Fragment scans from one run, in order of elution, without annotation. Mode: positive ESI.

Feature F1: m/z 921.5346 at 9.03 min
184.0538 6
497.3066 7
593.1911 6
625.2206 100
626.2241 45
627.2194 40
628.2234 16
642.2236 7
643.2300 42
644.2312 16
645.2326 18
903.5323 9
904.5276 10
917.6835 11
918.5503 10
918.6847 6
919.5662 6
921.5339 10

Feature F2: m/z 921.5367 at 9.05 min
104.0827 7
305.9696 10
497.3078 7
583.2093 6
593.1896 8
625.2202 100
626.2238 42
627.2217 42
628.2254 14
642.2224 7
643.2297 42
644.2361 17
645.2273 17
903.5292 9
904.5282 8
905.5284 10
917.6802 6
921.5331 13

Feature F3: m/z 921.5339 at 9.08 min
104.0797 6
305.9709 7
583.2094 6
593.1826 7
625.2208 100
626.2248 40
627.2206 35
628.2203 17
642.2268 8
643.2321 41
644.2330 18
645.2335 16
903.5201 13
904.5395 5
917.6857 8
918.5582 5
918.6837 7
921.5308 11

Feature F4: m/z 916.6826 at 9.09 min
104.0813 37
184.0566 15
305.9705 9
497.3007 8
510.3893 48
511.3967 8
593.1978 8
625.2221 100
626.2297 21
643.2308 38
644.2366 8
898.6608 9
903.5196 20
912.7138 8
913.5851 9
913.7297 8
914.5684 9
916.6777 73

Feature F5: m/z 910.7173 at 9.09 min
104.0809 6
132.0780 9
184.0541 7
207.9836 9
284.8062 5
321.3000 5
445.2703 10
473.2966 8
510.3838 6
518.4857 6
768.5997 5
851.5545 30
852.5610 11
853.5626 6
907.7402 5
908.6143 5
908.7697 6
910.7202 100

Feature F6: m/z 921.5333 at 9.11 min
104.0817 6
583.2076 6
593.1933 6
625.2226 100
626.2216 38
627.2218 41
628.2214 16
642.2255 10
643.2329 48
644.2346 13
645.2334 16
903.5184 13
904.5247 10
905.5229 6
917.6842 10
918.5445 8
919.5481 6
921.5377 13

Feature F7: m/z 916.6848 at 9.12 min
104.0815 34
184.0537 18
305.9655 10
423.2191 6
510.3921 34
511.3937 9
593.1936 11
625.2227 100
626.2241 13
642.2211 12
643.2339 38
644.2288 7
903.5273 15
912.7198 10
913.6194 5
913.7395 7
914.5731 6
916.6838 58

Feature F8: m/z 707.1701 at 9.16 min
80.9179 1
167.0379 1
184.8678 1
284.7977 1
285.9968 1
286.8065 1
300.0508 1
313.2639 1
355.0589 2
356.0578 2
357.0589 2
358.0487 1
361.0122 1
372.1085 1
663.4597 1
704.4072 1
705.4578 1
707.1695 100

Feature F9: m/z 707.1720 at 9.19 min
64.9472 3
80.9197 3
109.0759 4
123.0940 4
154.9920 4
184.8727 5
200.9347 7
226.9386 3
284.8028 4
299.0553 4
346.7800 5
355.0575 5
357.0618 3
384.2241 3
447.7024 3
563.5544 4
643.9921 3
707.1697 100

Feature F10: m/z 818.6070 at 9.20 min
86.0678 9
146.9602 20
179.1236 5
184.0547 81
224.1836 7
284.8040 5
613.5546 12
614.5610 9
615.5610 6
635.5392 35
636.5330 9
759.5356 100
760.5358 65
761.5568 11
762.5548 5
816.5956 8
816.6730 5
818.6074 72

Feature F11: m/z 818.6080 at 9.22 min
86.0672 3
124.9767 3
146.9591 19
184.0543 61
284.8017 5
613.5502 8
614.5580 11
635.5352 23
636.5371 8
637.5551 7
757.5189 6
757.5730 3
759.5352 100
760.5338 47
761.5433 13
815.6228 6
816.6575 3
818.6082 63

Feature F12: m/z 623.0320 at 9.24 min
269.9248 4
289.9304 6
331.9452 10
351.9517 7
353.9456 4
373.9575 5
393.9638 21
413.9718 11
415.9656 12
455.9827 15
457.9796 5
475.9900 18
477.9853 32
540.0035 84
541.0081 10
558.0161 26
559.0182 4
623.0319 100

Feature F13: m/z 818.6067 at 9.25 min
86.0696 12
146.9616 31
147.0921 5
184.0554 60
284.7986 3
613.5563 18
614.5613 7
615.5835 3
635.5386 30
636.5352 13
637.5502 4
757.5236 4
759.5320 100
760.5384 43
761.5410 15
762.5479 9
816.5784 5
818.6042 66

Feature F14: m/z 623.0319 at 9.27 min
269.9239 4
289.9324 6
290.9156 4
331.9446 11
351.9519 8
373.9568 4
393.9641 21
395.9605 4
413.9703 14
415.9672 11
455.9827 18
457.9792 6
475.9895 19
477.9852 33
540.0044 93
541.0067 9
558.0157 30
623.0314 100

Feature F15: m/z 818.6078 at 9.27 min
85.0724 3
86.0694 5
146.9608 24
184.0550 37
613.5555 14
614.5516 6
615.5699 5
635.5381 30
636.5421 20
637.5455 4
759.4400 4
759.5325 100
760.5375 53
761.5345 11
762.5417 5
815.5584 4
816.0536 4
818.6082 71

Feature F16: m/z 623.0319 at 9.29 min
269.9258 4
287.9343 4
289.9327 8
290.9162 4
331.9455 12
351.9526 8
353.9474 5
393.9646 19
413.9712 12
415.9674 15
455.9821 16
457.9808 6
475.9898 21
477.9854 32
540.0046 93
541.0071 11
558.0139 30
623.0319 100

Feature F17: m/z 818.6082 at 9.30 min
71.0556 3
85.0710 4
86.0666 5
146.9603 33
184.0554 40
185.0585 3
613.5584 17
614.5594 7
635.5373 30
636.5446 16
637.5450 5
759.5314 100
760.5368 49
761.5363 17
815.6387 3
816.0639 5
816.6074 3
818.6051 64

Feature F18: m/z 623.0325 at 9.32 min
289.9321 5
331.9454 9
351.9517 5
393.9639 14
413.9712 9
415.9665 7
455.9829 15
457.9799 4
475.9904 16
477.9858 26
540.0045 76
541.0068 9
558.0145 23
623.0315 100

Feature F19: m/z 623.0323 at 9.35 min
289.9330 6
291.9281 4
331.9446 8
351.9517 7
353.9450 4
393.9656 20
395.9588 4
413.9724 11
415.9675 12
455.9843 17
457.9790 5
475.9899 17
477.9862 33
478.9835 4
540.0040 83
541.0060 8
558.0154 25
623.0316 100

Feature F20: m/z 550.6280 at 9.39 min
184.8733 4
190.8817 2
217.0225 1
282.3060 1
296.3177 4
298.3414 3
341.2030 1
344.7842 1
346.7968 1
548.3992 1
548.6113 2
550.6273 100

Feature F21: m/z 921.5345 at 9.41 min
305.9697 20
565.1984 6
583.2179 6
593.1968 6
625.2211 100
626.2252 44
627.2199 36
628.2231 8
642.2256 6
643.2325 41
644.2361 16
645.2328 14
646.2307 5
903.5280 8
904.5229 9
918.5322 10
919.5403 9
921.5353 12

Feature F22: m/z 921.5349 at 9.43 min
305.9690 17
583.2091 4
593.1961 8
625.2205 100
626.2230 50
627.2218 37
628.2203 12
642.2213 9
643.2323 37
644.2333 19
645.2294 15
646.2302 4
903.5225 13
904.5276 5
905.5222 7
918.5413 10
919.5361 6
921.5322 14

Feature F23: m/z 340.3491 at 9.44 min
82.9152 6
88.0490 9
91.0293 5
102.0639 5
114.0625 5
124.0869 5
136.0968 5
178.8534 5
184.8712 6
338.2105 5
340.3491 100

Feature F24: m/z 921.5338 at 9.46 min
305.9708 15
306.9710 4
583.2095 5
593.1957 6
625.2216 100
626.2238 36
627.2197 33
628.2245 13
642.2236 9
643.2307 36
644.2345 15
645.2314 15
903.5209 10
904.5251 6
905.5279 6
918.5308 9
919.5387 6
921.5358 13

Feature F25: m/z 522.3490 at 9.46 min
81.0398 26
90.9483 38
147.0955 23
179.0509 24
184.8703 100
190.8853 44
207.0926 22
251.1088 25
284.8056 27
353.1615 24
355.1776 39
366.1617 36
519.2695 40

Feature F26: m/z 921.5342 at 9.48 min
305.9723 18
583.2134 5
593.1938 6
625.2210 100
626.2240 44
627.2200 38
628.2242 13
642.2259 8
643.2343 38
644.2335 19
645.2307 15
646.2314 4
903.5248 11
904.5264 9
905.5300 7
918.5376 7
919.5315 5
921.5336 10

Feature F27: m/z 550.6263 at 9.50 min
90.9471 3
123.0234 1
184.8728 2
197.0625 1
221.0947 1
268.2882 1
296.3277 4
297.3185 2
298.3366 4
299.3376 1
459.8271 1
548.3934 2
550.6280 100

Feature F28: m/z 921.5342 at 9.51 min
305.9704 17
565.1957 5
583.2089 4
593.1948 6
625.2220 100
626.2245 45
627.2213 39
628.2208 10
642.2267 8
643.2320 39
644.2339 16
645.2289 14
903.5234 12
904.5275 9
905.5239 7
918.5334 7
919.5410 8
921.5328 12

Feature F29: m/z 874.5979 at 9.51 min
85.0735 5
120.9422 11
207.9820 100
208.9853 7
665.5940 9
667.6064 20
668.6076 12
685.6179 7
686.6225 9
689.5838 12
690.5932 6
759.5338 12
787.5620 12
788.5638 8
818.6106 13
819.6099 7
872.6581 4
874.5925 38

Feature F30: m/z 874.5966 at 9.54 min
120.9413 11
207.9821 100
208.9852 5
665.5858 5
667.6052 17
668.6013 12
669.6041 7
686.6187 14
689.5780 6
690.5856 6
759.5303 6
760.5325 6
787.5645 8
788.5641 7
818.6189 12
819.6044 8
872.5789 10
874.5922 35

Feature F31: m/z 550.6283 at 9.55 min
137.1163 1
184.8698 4
282.8031 1
296.3219 5
298.3394 3
299.3435 2
300.3179 1
325.2002 2
361.1698 1
504.3616 1
534.5834 2
547.3356 2
548.3993 1
550.6255 100

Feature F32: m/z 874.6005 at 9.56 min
85.0731 5
120.9421 6
146.9621 5
207.9816 100
208.9877 5
667.6042 22
668.6099 15
685.6140 5
686.6205 10
689.5810 13
690.5826 5
759.5353 8
787.5605 12
788.5613 7
818.6070 19
819.6150 6
872.5724 8
874.5953 38

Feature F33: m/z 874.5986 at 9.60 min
85.0726 5
120.9417 8
207.9817 100
226.9366 4
667.6050 25
668.6163 16
686.6187 14
689.5901 10
690.5865 6
759.5303 11
787.5611 11
788.5539 8
813.5665 4
818.6081 11
819.6110 12
872.5732 7
872.6538 5
874.5978 38

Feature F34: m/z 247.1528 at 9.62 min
95.0616 4
107.0360 8
124.0625 100
125.0621 11
135.9487 4
148.0654 29
165.0921 9
189.0957 4

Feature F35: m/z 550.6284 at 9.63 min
118.9512 1
137.1107 2
158.9445 2
184.8726 4
210.1682 3
216.9085 1
226.9374 2
238.9464 2
282.3059 2
296.3215 6
298.3385 1
300.3162 2
450.9581 1
534.5912 2
547.3849 2
550.6277 100

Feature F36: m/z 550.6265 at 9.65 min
133.0777 2
139.0503 2
140.0426 2
145.0883 1
184.8698 2
210.1679 1
296.3219 3
297.3252 2
298.3364 4
356.3781 2
550.6270 100

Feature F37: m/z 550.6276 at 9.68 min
80.9184 1
151.1102 1
209.0956 1
296.2449 1
296.3215 5
297.3221 1
298.3345 2
355.0637 1
503.3340 1
548.3754 1
550.6269 100

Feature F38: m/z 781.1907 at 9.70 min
168.0565 2
184.0563 5
284.8067 2
285.0016 2
297.0737 2
299.0523 2
300.0528 2
301.0490 2
355.0575 3
356.0607 2
357.0615 5
359.0182 3
373.0862 2
383.3612 2
431.0792 2
723.5349 3
778.6748 2
781.1897 100

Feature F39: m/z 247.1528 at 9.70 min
107.0360 12
124.0634 100
125.0629 8
133.9525 5
148.0657 27
149.0716 5
165.0921 19
189.0955 6

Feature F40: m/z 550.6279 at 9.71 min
90.9489 1
179.0119 1
184.8729 1
207.0554 1
235.1174 2
252.2223 1
296.3212 4
297.3220 2
298.3396 3
319.1391 1
359.1725 1
547.3767 2
548.3808 2
550.6264 100

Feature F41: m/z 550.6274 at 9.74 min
82.9144 2
184.8715 2
226.9336 1
237.0965 2
296.3208 7
297.3262 2
298.3373 3
300.7883 1
311.1378 2
325.2065 1
340.1949 1
366.1687 1
513.2773 1
534.5936 2
548.3867 2
550.6260 100

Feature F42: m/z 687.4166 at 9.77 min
95.0587 4
133.0789 4
184.8709 6
190.8835 9
216.9085 5
217.1772 5
218.9034 5
293.2018 6
319.2200 4
353.2627 4
356.1849 4
357.1971 6
580.2096 4
667.5693 4
685.4518 18
685.5015 12
685.5405 12
687.4175 100

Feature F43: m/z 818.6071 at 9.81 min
86.0696 7
121.0781 3
128.1217 5
146.9602 31
164.9720 3
184.0556 22
613.5613 21
614.5587 9
635.5381 36
636.5447 15
637.5524 4
759.5308 100
760.5380 59
761.5410 15
762.5413 3
815.6653 3
816.6381 3
818.6069 77

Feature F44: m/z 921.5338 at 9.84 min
305.9702 5
565.1960 5
583.2110 5
593.1973 8
625.2219 100
626.2243 42
627.2213 37
628.2234 11
642.2250 8
643.2327 41
644.2339 17
645.2302 15
646.2349 5
903.5237 10
904.5257 7
905.5225 5
906.5244 4
921.5313 15

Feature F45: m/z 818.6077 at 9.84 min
85.0716 3
86.0684 4
146.9601 20
164.9738 3
184.0551 17
613.5586 15
614.5583 7
615.5552 3
635.5396 29
636.5489 13
759.5323 100
760.5358 49
761.5364 15
762.5396 3
815.6722 3
816.6424 3
816.7111 2
818.6063 69

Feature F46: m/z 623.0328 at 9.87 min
289.9317 5
331.9452 11
351.9499 6
353.9480 4
393.9646 18
413.9708 14
415.9650 10
455.9824 15
457.9782 6
475.9897 19
477.9859 37
478.9896 4
540.0043 82
541.0064 9
558.0149 27
623.0320 100

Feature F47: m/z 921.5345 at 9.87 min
305.9697 4
565.1995 4
583.2092 4
593.1984 5
625.2214 100
626.2242 42
627.2208 35
628.2223 11
642.2255 10
643.2324 40
644.2347 18
645.2297 14
646.2337 5
903.5214 11
904.5262 8
905.5196 5
906.5296 3
921.5300 10

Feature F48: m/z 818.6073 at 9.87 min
86.0688 6
113.1077 3
146.9600 22
184.0556 15
203.1636 2
224.1845 2
226.9383 2
613.5554 17
614.5563 6
635.5394 26
636.5353 15
637.5477 2
759.5323 100
760.5358 48
761.5386 12
815.6527 6
816.6396 2
818.6092 76

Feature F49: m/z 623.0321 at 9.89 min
289.9323 6
331.9456 11
351.9515 9
353.9470 4
373.9559 4
393.9644 17
395.9590 4
413.9714 16
415.9666 12
455.9837 18
457.9795 7
475.9896 21
477.9854 34
478.9828 4
540.0050 91
541.0078 12
558.0161 29
623.0322 100

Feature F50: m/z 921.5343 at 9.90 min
305.9709 4
565.1980 4
583.2075 3
593.1959 6
625.2222 100
626.2253 42
627.2223 37
628.2203 11
642.2227 9
643.2330 41
644.2341 18
645.2320 14
646.2334 5
903.5245 11
904.5320 6
905.5237 5
918.5369 2
921.5339 13

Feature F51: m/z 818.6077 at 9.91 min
85.0725 7
86.0683 7
146.9600 28
169.1774 4
184.0542 15
224.1855 4
613.5541 17
614.5577 8
635.5377 31
636.5426 18
637.5513 5
759.5345 100
760.5383 48
761.5361 11
762.5419 4
815.6383 4
816.6352 3
818.6048 73

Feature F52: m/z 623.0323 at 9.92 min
125.9680 4
289.9317 5
290.9172 5
331.9446 10
351.9523 7
353.9474 4
393.9647 19
413.9732 13
415.9672 11
455.9824 18
457.9816 6
475.9889 16
477.9868 31
478.9815 4
540.0043 89
541.0073 10
558.0151 28
623.0321 100

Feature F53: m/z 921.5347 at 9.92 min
305.9703 4
583.2085 6
593.1953 6
624.2119 3
625.2214 100
626.2242 42
627.2188 39
628.2233 10
629.2299 3
642.2245 8
643.2313 45
644.2350 19
645.2299 16
646.2305 4
903.5212 10
904.5278 8
905.5239 6
921.5350 12

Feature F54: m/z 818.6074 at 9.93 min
85.0726 4
86.0699 7
146.9610 27
164.9726 4
184.0550 16
224.1863 5
383.3622 3
613.5538 11
614.5575 5
615.5665 3
635.5342 31
636.5394 16
759.5328 100
760.5347 53
761.5347 14
814.6362 3
815.6370 5
818.6107 61

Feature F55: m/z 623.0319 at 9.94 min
287.9358 4
289.9308 5
290.9172 5
331.9452 10
351.9524 7
373.9586 4
393.9633 20
413.9703 11
415.9673 12
455.9828 16
457.9769 6
475.9902 17
477.9847 32
478.9816 4
540.0035 89
541.0057 10
558.0148 30
623.0308 100

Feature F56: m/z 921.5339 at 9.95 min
305.9707 3
565.1983 3
583.2072 4
593.1943 7
594.1985 3
625.2212 100
626.2243 40
627.2188 37
628.2213 12
642.2230 8
643.2309 40
644.2322 18
645.2294 14
646.2327 4
903.5226 11
904.5274 6
905.5245 5
921.5324 10

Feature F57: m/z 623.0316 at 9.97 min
289.9322 5
291.9290 4
329.9494 4
331.9435 9
351.9520 7
353.9465 4
393.9646 18
413.9712 10
415.9671 13
455.9835 15
457.9789 6
475.9898 18
477.9857 32
478.9824 4
540.0041 88
541.0062 9
558.0164 30
623.0313 100

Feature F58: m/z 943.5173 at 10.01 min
571.1862 7
573.1904 5
585.2596 8
589.2012 5
590.1968 5
615.1649 7
629.2349 12
647.2059 16
649.2101 5
665.2135 100
666.2194 53
667.2134 33
668.2133 12
818.6063 5
819.6132 4
940.7777 8
941.7855 6
943.5170 52

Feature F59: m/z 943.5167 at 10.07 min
437.1896 5
535.2024 5
571.1815 8
573.1854 7
585.2543 6
607.2577 11
615.1722 11
629.2368 14
647.2046 15
649.2109 5
665.2156 100
666.2175 47
667.2114 26
668.2139 10
681.5864 5
940.7792 5
941.7614 6
943.5174 73

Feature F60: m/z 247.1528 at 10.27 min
83.0309 6
107.0370 16
118.9440 6
124.0631 100
145.9415 6
148.0665 29
149.0663 5
165.0928 14

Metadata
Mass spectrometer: maXis
Run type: standard
Method: C18 reverse phase, ESI positive, maXis
Extract: dichloromethane-methanol (1:1)
Title: Sarcophyton coral samples from Palau
Repository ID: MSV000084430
